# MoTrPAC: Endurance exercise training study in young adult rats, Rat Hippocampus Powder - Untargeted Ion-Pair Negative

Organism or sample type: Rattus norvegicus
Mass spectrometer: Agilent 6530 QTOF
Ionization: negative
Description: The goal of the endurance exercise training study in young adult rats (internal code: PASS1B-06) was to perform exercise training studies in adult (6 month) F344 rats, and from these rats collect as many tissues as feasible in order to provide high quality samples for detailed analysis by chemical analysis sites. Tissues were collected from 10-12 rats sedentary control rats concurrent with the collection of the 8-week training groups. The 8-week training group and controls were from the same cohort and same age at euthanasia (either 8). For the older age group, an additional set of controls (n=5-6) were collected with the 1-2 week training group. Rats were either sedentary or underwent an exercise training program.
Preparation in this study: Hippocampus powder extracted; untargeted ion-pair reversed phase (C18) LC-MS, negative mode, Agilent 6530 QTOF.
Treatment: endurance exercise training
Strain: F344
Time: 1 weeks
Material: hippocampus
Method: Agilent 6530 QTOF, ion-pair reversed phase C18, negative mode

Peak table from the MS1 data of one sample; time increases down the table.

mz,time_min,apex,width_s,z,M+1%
452.083,2.24,1.9e3,29,-,-
325.043,2.24,1.6e3,9,-,-
376.098,2.26,1.2e3,25,-,-
634.058,2.26,9.5e2,10,-,-
534.086,2.31,2.3e3,6,-,-
529.177,2.31,1.8e3,20,-,-
605.160,2.31,1.6e3,22,-,-
288.077,2.31,1.5e3,23,-,-
781.118,2.31,1.2e3,18,-,-
610.070,2.31,1.2e3,17,-,-
621.127,2.31,9.9e2,5,-,-
611.176,2.33,1.5e3,23,-,-
776.207,2.33,1.2e3,11,-,-
599.142,2.33,9.9e2,16,-,-
528.068,2.33,9.9e2,20,-,-
523.156,2.34,2.2e3,15,-,-
424.137,2.34,2.1e3,8,-,-
524.266,2.34,1.6e3,7,-,-
671.322,2.34,1.6e3,9,-,-
623.132,2.34,1.5e3,23,-,-
694.204,2.34,1.4e3,9,-,-
547.147,2.34,1.2e3,10,-,-
682.253,2.34,1.1e3,8,-,-
518.245,2.36,3.3e3,8,-,-
289.185,2.36,2.7e3,6,-,-
512.226,2.36,2.7e3,12,-,-
612.202,2.36,2.2e3,9,-,-
555.235,2.36,2.1e3,7,-,-
530.199,2.36,1.9e3,7,-,-
534.077,2.36,1.7e3,13,-,-
600.249,2.36,1.7e3,9,-,-
541.129,2.36,1.5e3,13,-,-
676.233,2.36,1.4e3,12,-,-
588.066,2.36,1.4e3,13,-,-
683.276,2.36,1.3e3,8,-,-
867.323,2.36,1.3e3,8,-,-
617.114,2.36,1.2e3,20,-,-
708.312,2.36,1.1e3,6,-,-
614.198,2.36,9.9e2,5,-,-
802.268,2.36,9.5e2,7,-,-
589.319,2.38,3.8e3,6,-,-
359.150,2.38,3.7e3,7,-,-
365.169,2.38,3.4e3,9,-,-
472.125,2.38,3.2e3,11,-,-
130.945,2.38,3.1e3,28,-,-
696.275,2.38,2.9e3,7,1,38
430.077,2.38,2.9e3,10,-,-
441.153,2.38,2.9e3,11,-,-
130.088,2.38,2.8e3,8,-,-
594.230,2.38,2.3e3,11,-,-
647.181,2.38,2.3e3,12,-,-
665.302,2.38,2.2e3,6,-,-
583.299,2.38,2.2e3,8,-,-
543.200,2.38,2.0e3,9,-,-
784.295,2.38,1.9e3,6,-,-
442.263,2.38,1.9e3,7,-,-
494.108,2.38,1.9e3,14,-,-
567.190,2.38,1.8e3,9,-,-
778.275,2.38,1.8e3,8,-,-
565.183,2.38,1.7e3,9,-,-
649.193,2.38,1.7e3,8,-,-
683.121,2.38,1.4e3,7,-,-
412.113,2.38,1.4e3,9,-,-
689.296,2.38,1.3e3,4,-,-
747.307,2.38,1.3e3,5,-,-
646.179,2.38,1.2e3,10,-,-
698.113,2.38,1.1e3,5,-,-
432.073,2.38,1.1e3,10,-,-
852.198,2.38,9.7e2,8,-,-
625.201,2.39,3.5e3,9,1,46
702.293,2.39,3.5e3,8,1,37
558.164,2.39,3.2e3,7,1,53
402.159,2.39,3.0e3,9,-,-
631.220,2.39,2.8e3,11,1,35
643.173,2.39,2.7e3,10,1,35
447.173,2.39,2.6e3,9,-,-
714.247,2.39,2.5e3,7,1,50
99.926,2.39,2.2e3,23,-,-
459.125,2.39,2.0e3,9,-,-
720.264,2.39,1.9e3,7,-,-
718.258,2.39,1.6e3,8,-,-
796.251,2.39,1.6e3,6,-,-
696.126,2.39,1.5e3,9,-,-
831.231,2.39,1.4e3,6,-,-
200.057,2.39,1.3e3,7,-,-
651.187,2.39,1.3e3,7,-,-
665.154,2.39,1.3e3,9,-,-
707.202,2.39,1.3e3,10,-,-
514.076,2.39,1.2e3,10,-,-
674.142,2.39,1.2e3,5,-,-
517.139,2.39,1.1e3,11,-,-
569.187,2.39,1.1e3,8,-,-
479.145,2.39,1.1e3,10,-,-
849.349,2.39,1.1e3,6,-,-
618.222,2.39,1.1e3,15,-,-
417.068,2.39,1.0e3,9,-,-
436.097,2.39,1.0e3,9,-,-
641.168,2.39,1.0e3,11,-,-
110.025,2.41,2.4e3,11,-,-
662.188,2.41,2.2e3,10,-,-
572.099,2.41,2.1e3,11,-,-
490.099,2.41,2.0e3,10,-,-
325.065,2.41,2.0e3,17,-,-
701.096,2.41,1.7e3,8,-,-
370.080,2.41,1.6e3,26,-,-
738.176,2.41,1.5e3,13,-,-
699.112,2.41,1.4e3,20,-,-
809.248,2.41,1.4e3,7,-,-
576.158,2.41,1.3e3,6,-,-
676.133,2.41,1.2e3,10,-,-
574.100,2.41,1.1e3,12,-,-
656.173,2.41,1.1e3,9,-,-
616.080,2.41,1.1e3,14,-,-
637.238,2.41,1.1e3,8,-,-
512.080,2.43,2.9e3,12,-,-
560.148,2.43,2.0e3,14,-,-
215.065,2.43,1.4e3,10,-,-
827.218,2.43,1.3e3,9,-,-
564.181,2.43,1.3e3,8,-,-
725.176,2.43,1.2e3,8,-,-
132.924,2.43,1.2e3,14,-,-
653.198,2.43,1.0e3,7,-,-
478.143,2.44,3.9e3,13,-,-
509.113,2.44,3.3e3,10,1,27
540.045,2.44,2.0e3,10,-,-
536.057,2.44,1.4e3,16,-,-
628.042,2.44,1.3e3,29,-,-
378.116,2.44,1.3e3,9,-,-
545.047,2.44,1.2e3,15,-,-
124.008,2.44,1.1e3,8,-,-
760.156,2.44,9.7e2,8,-,-
359.003,2.46,3.9e3,12,-,-
554.128,2.46,3.8e3,13,-,-
543.051,2.46,2.6e3,9,-,-
401.051,2.46,2.5e3,12,-,-
134.048,2.46,2.4e3,11,-,-
441.007,2.46,1.9e3,15,-,-
342.988,2.46,1.4e3,12,-,-
591.117,2.46,1.4e3,11,-,-
347.047,2.46,1.2e3,9,-,-
612.049,2.46,1.2e3,14,-,-
642.148,2.46,1.2e3,11,-,-
982.988,2.46,1.1e3,13,-,-
585.100,2.46,1.1e3,8,-,-
658.107,2.46,1.0e3,10,-,-
576.108,2.48,2.5e3,14,-,-
360.999,2.48,2.2e3,16,-,-
416.018,2.48,1.5e3,12,-,-
610.058,2.48,1.3e3,7,-,-
581.018,2.48,9.7e2,8,-,-
483.054,2.49,1.6e3,8,-,-
443.002,2.49,1.4e3,6,-,-
523.010,2.49,1.3e3,20,-,-
552.058,2.49,1.3e3,32,-,-
546.041,2.49,1.3e3,24,-,-
407.068,2.49,9.9e2,15,-,-
565.033,2.51,1.6e3,14,-,-
710.046,2.51,1.6e3,12,-,-
538.982,2.51,1.3e3,7,-,-
516.990,2.51,1.3e3,10,-,-
423.034,2.53,2.8e3,11,-,-
556.971,2.53,2.4e3,18,-,-
429.050,2.53,1.0e3,7,-,-
692.065,2.53,1.0e3,16,-,-
464.038,2.53,1.0e3,8,-,-
712.026,2.53,9.5e2,10,-,-
505.036,2.54,2.0e3,14,-,-
587.039,2.54,1.2e3,10,-,-
446.066,2.54,1.0e3,15,-,-
1051.949,2.56,1.4e3,31,-,-
217.004,2.58,2.2e3,11,-,-
722.972,2.58,1.1e3,10,-,-
398.981,2.58,9.8e2,16,-,-
738.947,2.58,9.8e2,8,-,-
463.012,2.59,2.1e3,14,-,-
638.971,2.59,1.9e3,14,-,-
1038.934,2.59,1.9e3,66,-,-
474.970,2.59,1.9e3,12,-,-
538.993,2.59,1.7e3,8,-,-
545.014,2.59,1.5e3,11,-,-
720.972,2.59,1.1e3,18,-,-
662.992,2.59,1.1e3,6,-,-
480.984,2.61,1.8e3,20,-,-
381.010,2.61,1.5e3,11,-,-
640.965,2.61,1.5e3,13,-,-
656.948,2.61,1.1e3,10,-,-
216.854,2.63,2.6e3,14,-,-
558.964,2.63,1.8e3,9,-,-
620.999,2.63,1.4e3,16,-,-
616.923,2.63,1.4e3,11,-,-
598.957,2.64,1.1e3,17,-,-
732.928,2.66,1.1e3,10,-,-
516.954,2.71,1.4e3,17,-,-
562.984,2.73,1.0e3,15,-,-
592.940,2.76,9.5e2,17,-,-
574.961,2.78,9.7e2,7,-,-
580.986,2.81,1.2e3,15,-,-
982.017,2.83,1.5e3,59,-,-
129.061,2.99,9.8e2,10,-,-
498.982,3.14,1.1e3,27,-,-
516.949,3.16,1.1e3,5,-,-
234.974,3.19,1.2e3,15,-,-
474.967,3.21,1.5e3,11,-,-
1037.931,3.23,4.2e3,113,-,-
558.956,3.24,1.1e3,8,-,-
574.944,3.24,1.0e3,14,-,-
598.957,3.26,1.0e3,25,-,-
422.996,3.26,9.6e2,24,-,-
516.957,3.28,1.3e3,11,1,43
118.925,3.31,1.1e3,8,-,-
656.952,3.31,9.6e2,7,-,-
117.929,3.33,1.3e3,15,-,-
463.010,3.33,1.2e3,14,-,-
674.941,3.36,9.7e2,31,-,-
576.939,3.41,9.6e2,25,-,-
516.956,3.43,1.2e3,10,-,-
474.969,3.44,1.3e3,13,-,-
217.003,3.48,1.5e3,16,-,-
480.985,3.48,1.2e3,34,-,-
141.018,3.49,1.1e3,12,-,-
134.895,3.51,1.1e3,12,-,-
234.976,3.51,1.1e3,16,-,-
102.977,3.54,1.2e3,23,-,-
1079.943,3.56,1.5e3,32,-,-
436.108,3.58,1.6e3,21,-,-
353.029,3.58,1.6e3,14,-,-
718.020,3.58,1.3e3,3,-,-
522.064,3.58,1.1e3,4,-,-
535.155,3.62,1.3e3,16,-,-
247.971,3.64,1.4e3,18,-,-
617.098,3.64,1.2e3,11,-,-
216.962,3.66,2.1e3,15,-,-
346.013,3.67,1.4e3,27,-,-
98.025,3.67,1.3e3,15,-,-
227.961,3.71,3.6e3,18,-,-
100.934,3.71,3.5e3,21,-,-
246.973,3.71,3.1e3,20,-,-
243.976,3.71,1.4e3,20,-,-
332.050,3.71,1.2e3,14,-,-
133.924,3.74,1.3e3,15,-,-
293.099,3.76,1.1e3,10,-,-
267.074,3.77,1.9e3,17,-,-
247.973,3.77,1.6e3,7,-,-
202.982,3.77,1.3e3,14,-,-
351.015,3.77,9.5e2,19,-,-
349.019,3.81,1.6e3,21,-,-
368.000,3.81,1.6e3,6,-,-
478.100,3.82,1.1e3,19,-,-
315.081,3.84,3.6e3,25,-,-
337.064,3.84,1.0e3,17,-,-
165.960,3.86,1.0e3,21,-,-
678.063,3.87,2.2e3,16,1,22
516.047,3.87,1.1e3,19,-,-
515.044,3.96,2.2e3,13,-,-
700.047,3.97,1.7e3,12,1,47
723.029,3.97,9.9e2,10,-,-
537.027,3.99,1.0e3,9,-,-
718.018,4.01,1.2e3,10,1,67
740.000,4.01,9.5e2,12,1,62
884.044,4.02,1.1e3,8,1,63
540.037,4.02,9.7e2,10,-,-
1023.979,4.04,3.8e3,4,-,-
1067.047,4.04,3.6e3,4,-,-
965.999,4.04,2.5e3,4,-,-
805.985,4.04,1.9e3,4,-,-
1122.961,4.04,1.9e3,9,1,57
1062.016,4.04,1.3e3,13,-,-
1035.933,4.04,1.1e3,9,-,-
429.138,4.06,1.8e3,8,-,-
1155.978,4.06,1.5e3,7,-,-
983.010,4.07,9.9e2,10,-,-
158.939,4.09,3.8e3,10,-,-
199.851,4.09,1.4e3,9,-,-
216.855,4.14,1.3e3,12,-,-
982.992,4.14,1.2e3,10,-,-
117.929,4.16,9.9e2,14,-,-
698.214,4.21,2.1e3,5,1,30
415.122,4.22,1.7e3,9,-,-
601.071,4.22,1.5e3,8,-,-
1040.040,4.22,1.3e3,13,-,-
1053.031,4.22,1.2e3,13,1,60
586.106,4.26,9.5e2,9,-,-
436.052,4.27,4.1e3,12,-,-
125.966,4.27,3.4e3,9,-,-
472.999,4.27,1.5e3,10,-,-
317.982,4.27,1.2e3,9,-,-
113.927,4.27,1.1e3,8,-,-
320.987,4.29,2.1e3,10,-,-
318.986,4.29,1.4e3,14,-,-
88.040,4.29,1.2e3,8,-,-
442.068,4.29,1.0e3,16,-,-
100.934,4.31,3.7e3,8,-,-
622.000,4.31,1.6e3,9,-,-
229.960,4.31,1.0e3,12,-,-
637.971,4.31,1.0e3,6,-,-
437.055,4.32,9.8e2,12,-,-
639.974,4.32,9.5e2,12,-,-
498.173,4.46,2.1e3,11,-,-
365.136,4.47,2.0e3,9,-,-
216.854,4.52,1.4e3,11,-,-
199.852,4.54,1.3e3,30,-,-
404.064,4.61,1.2e3,15,-,-
442.083,4.66,1.6e3,5,-,-
427.119,4.66,1.2e3,7,-,-
351.134,4.66,1.1e3,6,-,-
504.039,4.66,1.0e3,15,-,-
164.072,4.67,1.1e3,9,-,-
337.026,4.67,9.8e2,17,-,-
486.064,4.67,9.4e2,7,-,-
102.976,4.69,2.7e3,14,-,-
141.017,4.69,1.3e3,16,-,-
509.121,4.69,1.0e3,11,-,-
422.038,4.69,1.0e3,7,-,-
114.934,4.69,9.5e2,10,-,-
130.945,4.71,2.2e3,21,-,-
419.030,4.71,1.0e3,7,-,-
117.929,4.72,1.2e3,32,-,-
1033.987,4.72,9.6e2,42,-,-
118.925,4.74,1.7e3,24,-,-
234.976,4.74,1.2e3,33,-,-
159.940,4.77,9.9e2,23,-,-
652.178,4.81,1.7e3,12,-,-
601.041,4.84,1.1e3,15,-,-
645.088,4.87,1.6e3,14,-,-
603.040,4.87,1.6e3,13,-,-
569.103,4.89,3.1e3,16,-,-
997.189,4.89,2.6e3,7,-,-
627.018,4.89,1.2e3,18,-,-
645.091,4.91,2.0e3,14,1,38
620.137,4.91,1.2e3,16,-,-
1075.128,4.91,1.1e3,7,-,-
975.207,4.92,2.9e3,11,1,42
660.054,4.92,1.3e3,17,-,-
1013.151,4.92,1.2e3,4,-,-
429.030,4.92,1.1e3,10,-,-
606.037,4.97,1.8e3,16,-,-
605.914,5.01,1.0e3,26,-,-
217.003,5.04,1.5e3,15,-,-
134.895,5.11,1.9e3,10,-,-
955.971,5.19,1.4e3,60,1,34
529.925,5.19,1.4e3,51,-,-
425.081,5.19,1.3e3,12,-,-
742.148,5.20,1.0e3,7,-,-
557.986,5.22,1.2e3,14,-,-
933.160,5.22,1.1e3,10,-,-
447.923,5.22,1.1e3,21,-,-
891.113,5.24,3.8e3,7,1,47
913.096,5.24,1.2e3,11,-,-
680.898,5.24,9.6e2,10,-,-
544.979,5.25,2.6e3,11,1,33
543.021,5.25,1.4e3,18,-,-
579.969,5.25,1.2e3,14,-,-
558.990,5.25,1.2e3,13,-,-
467.035,5.27,1.7e3,14,-,-
560.992,5.27,1.1e3,14,-,-
966.001,5.27,1.0e3,36,1,70
201.958,5.27,1.0e3,45,-,-
159.940,5.30,1.2e3,17,-,-
1051.945,5.32,1.4e3,73,-,-
779.119,5.35,1.2e3,5,-,-
333.058,5.37,2.4e3,8,-,-
135.030,5.42,2.0e3,7,-,-
241.012,5.44,1.5e3,6,-,-
504.935,5.44,1.0e3,33,-,-
1122.957,5.47,1.1e3,16,-,-
1079.940,5.49,2.2e3,15,-,-
417.948,5.52,2.2e3,10,-,-
517.976,5.52,2.1e3,5,-,-
569.065,5.52,1.4e3,4,-,-
435.958,5.54,3.9e3,9,-,-
547.084,5.54,3.4e3,5,-,-
465.065,5.54,2.5e3,5,-,-
595.936,5.54,2.4e3,7,-,-
449.975,5.54,1.2e3,6,-,-
469.037,5.54,1.2e3,7,-,-
628.882,5.57,2.0e3,6,1,47
117.020,5.57,9.9e2,7,-,-
189.004,5.59,2.5e3,11,-,-
449.070,5.59,2.0e3,5,-,-
422.927,5.59,1.5e3,22,-,-
347.025,5.59,1.4e3,8,-,-
447.016,5.59,1.3e3,10,-,-
444.092,5.59,1.1e3,7,-,-
561.001,5.59,1.1e3,10,-,-
826.901,5.60,1.3e3,5,-,-
471.051,5.60,1.1e3,5,-,-
596.943,5.62,3.0e3,18,1,33
630.898,5.62,2.0e3,11,-,-
401.953,5.62,1.7e3,13,-,-
808.945,5.64,2.1e3,6,-,-
632.912,5.64,1.9e3,12,1,30
403.969,5.64,1.5e3,7,-,-
828.914,5.64,1.3e3,12,1,59
399.935,5.64,1.2e3,8,-,-
565.036,5.64,1.1e3,8,-,-
351.057,5.65,1.9e3,11,-,-
142.999,5.65,1.7e3,17,-,-
830.925,5.67,1.9e3,9,1,36
112.989,5.69,2.0e3,6,-,-
99.009,5.69,1.9e3,8,-,-
